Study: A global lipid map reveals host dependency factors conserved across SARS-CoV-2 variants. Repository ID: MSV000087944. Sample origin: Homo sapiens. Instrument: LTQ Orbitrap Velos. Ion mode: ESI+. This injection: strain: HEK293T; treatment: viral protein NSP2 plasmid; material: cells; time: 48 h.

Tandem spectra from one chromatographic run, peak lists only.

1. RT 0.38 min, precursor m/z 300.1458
    95.1017/6
    114.0442/8
    123.0065/16
    129.0941/34
    159.0706/12
    165.1675/6
    215.1707/26
    222.2587/14
    223.1849/11
    224.1049/19
    227.1917/15
    243.1642/15
    282.3336/100
    283.2014/81
    290.7110/63

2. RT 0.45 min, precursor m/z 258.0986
    96.0794/2
    258.0968/100

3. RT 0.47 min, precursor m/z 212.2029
    108.1442/8
    126.1075/4
    136.1474/72
    141.1625/38
    152.1235/74
    166.0855/9
    168.0845/18
    178.2052/11
    179.1888/62
    180.1549/33
    194.1991/100
    195.2458/66

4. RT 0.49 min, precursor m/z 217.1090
    111.1112/3
    129.1063/19
    143.1388/2
    155.1960/73
    158.1118/3
    173.1457/67
    176.0829/9
    199.1317/100

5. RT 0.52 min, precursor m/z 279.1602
    135.1477/6
    149.0709/52
    175.1890/13
    182.0817/4
    187.1847/6
    204.8670/100
    220.1821/9
    221.0367/23
    251.2108/3
    261.2791/53

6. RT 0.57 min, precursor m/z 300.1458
    99.0466/2
    107.9835/4
    146.9713/9
    170.0894/15
    180.1530/5
    188.9359/25
    265.0154/6
    269.2932/11
    282.2610/61
    283.2274/100
    284.2774/10

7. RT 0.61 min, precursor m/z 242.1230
    59.0524/11
    156.1687/9
    182.0645/5
    183.1584/4
    205.9529/16
    207.0961/4
    224.2719/100

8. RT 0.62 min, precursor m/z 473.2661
    153.1347/28
    186.0985/16
    297.0247/27
    299.1959/10
    301.1594/20
    313.2893/26
    321.0896/7
    333.1233/32
    347.2361/38
    371.2040/75
    381.2684/4
    387.3741/23
    388.1683/39
    391.2497/47
    398.8687/14
    404.9565/28
    412.8892/50
    415.1376/100
    416.3136/25
    429.1467/59
    454.8894/38
    456.4739/24

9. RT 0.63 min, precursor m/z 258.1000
    95.9733/2
    105.9632/2
    123.1267/1
    127.0343/2
    199.1446/2
    225.0668/2
    250.8559/2
    258.0967/100

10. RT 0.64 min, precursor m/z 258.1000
    56.1783/4
    112.1666/6
    157.2874/12
    163.0794/22
    199.3852/4
    200.1541/22
    240.3475/100

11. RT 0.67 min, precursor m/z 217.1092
    129.1174/13
    141.1543/3
    155.0188/87
    173.0700/100
    176.0058/4
    199.2088/69

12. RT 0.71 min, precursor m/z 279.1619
    97.0845/6
    123.1163/3
    126.9304/5
    149.0612/63
    161.1744/10
    166.8950/3
    183.1949/4
    191.0201/10
    201.1610/6
    205.1437/100
    208.0241/2
    220.2469/8
    221.2592/11
    222.9467/10
    237.1227/9
    261.1533/30
    262.2191/8

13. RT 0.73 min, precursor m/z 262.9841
    105.0122/100
    127.1518/20
    133.0309/45
    135.0446/44
    181.0683/6
    187.1931/30
    203.0798/52
    221.1634/84
    244.0071/36

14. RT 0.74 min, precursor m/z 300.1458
    72.0915/3
    107.8985/2
    143.9788/3
    210.1398/8
    215.1046/14
    226.0298/4
    258.9446/4
    264.3180/5
    265.2207/12
    282.2543/51
    283.2420/100

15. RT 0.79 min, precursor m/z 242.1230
    110.6310/9
    142.1282/5
    151.2784/10
    183.0911/8
    200.9281/5
    207.3268/10
    224.3271/100
    225.3148/52

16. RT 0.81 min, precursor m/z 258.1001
    100.0225/3
    104.0187/1
    121.9805/2
    130.8689/1
    172.1450/2
    202.9860/2
    258.0970/100

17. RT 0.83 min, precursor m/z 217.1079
    111.1358/4
    129.1602/6
    143.0235/5
    155.1154/80
    157.1670/10
    158.1163/9
    173.1050/100
    199.1470/76

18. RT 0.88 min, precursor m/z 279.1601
    94.0871/38
    94.0997/33
    116.0474/32
    116.9378/33
    117.9186/33
    119.1612/37
    136.9544/39
    140.1341/38
    147.1130/67
    149.0243/37
    196.9280/49
    200.0061/36
    206.2246/44
    206.8900/43
    220.9707/100
    247.2336/42
    261.8001/35
    279.1586/74

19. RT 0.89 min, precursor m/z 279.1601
    133.1617/17
    135.0578/3
    149.0740/45
    167.0870/9
    173.1588/4
    181.1603/3
    197.1375/20
    205.0283/100
    220.2169/4
    221.0260/28
    233.2060/19
    244.1252/17
    262.1400/10

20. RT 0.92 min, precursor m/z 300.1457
    110.9965/2
    156.1587/3
    189.0809/11
    199.9308/3
    212.2531/2
    225.2503/3
    230.2667/8
    242.2830/9
    253.1811/7
    255.2021/5
    264.1177/13
    265.3088/9
    268.2836/87
    269.2277/2
    283.2737/100

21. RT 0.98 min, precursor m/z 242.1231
    60.0596/5
    137.1707/13
    152.0991/24
    183.2051/67
    186.1163/4
    200.1338/18
    200.8303/55
    207.1730/100
    214.2298/62
    224.1816/89
    225.2103/82

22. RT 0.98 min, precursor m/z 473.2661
    123.1081/7
    163.0828/22
    197.0898/27
    267.0622/44
    303.1308/15
    313.3412/2
    325.1458/17
    333.0431/8
    355.3339/13
    357.2305/22
    359.4264/8
    390.9954/8
    413.1071/28
    415.1744/24
    419.3694/17
    429.5161/17
    437.7340/23
    441.2534/10
    455.3911/100
    456.2982/18
    457.0050/18

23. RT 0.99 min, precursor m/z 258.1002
    153.9581/1
    165.1235/2
    166.8665/2
    175.8911/2
    190.0149/2
    258.0969/100

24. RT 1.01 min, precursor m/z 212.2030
    136.1614/100
    138.0989/28
    140.9948/13
    153.2018/34
    194.2193/86

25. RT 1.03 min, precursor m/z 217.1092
    125.1087/5
    129.1315/8
    155.0734/37
    171.0869/17
    173.1324/100
    176.1395/3
    199.1629/80
    200.1913/3

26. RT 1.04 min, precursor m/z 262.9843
    105.0262/100
    131.0392/6
    149.0769/10
    151.1204/26
    161.1993/60
    164.1360/12
    192.1810/18
    246.1203/35

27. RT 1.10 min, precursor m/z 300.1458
    105.0290/5
    139.0024/9
    180.0213/7
    197.2236/27
    208.1681/12
    216.1957/15
    265.2648/7
    282.3474/75
    283.1064/100

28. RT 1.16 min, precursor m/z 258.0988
    95.1119/2
    134.8442/2
    139.1601/1
    140.8819/2
    155.9923/2
    186.0585/2
    195.0189/2
    210.9502/2
    258.0970/100

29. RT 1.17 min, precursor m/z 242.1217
    104.9130/16
    146.0520/5
    154.8209/6
    163.1846/11
    181.9588/14
    183.1776/30
    184.1609/17
    198.0845/23
    225.1706/100

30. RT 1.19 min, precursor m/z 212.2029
    72.0935/100
    140.1803/11
    141.1799/3
    142.0608/6
    143.1851/7
    150.1210/34
    152.1220/80
    166.1726/6
    177.0908/7
    179.2174/31
    194.1753/69
    195.2222/82
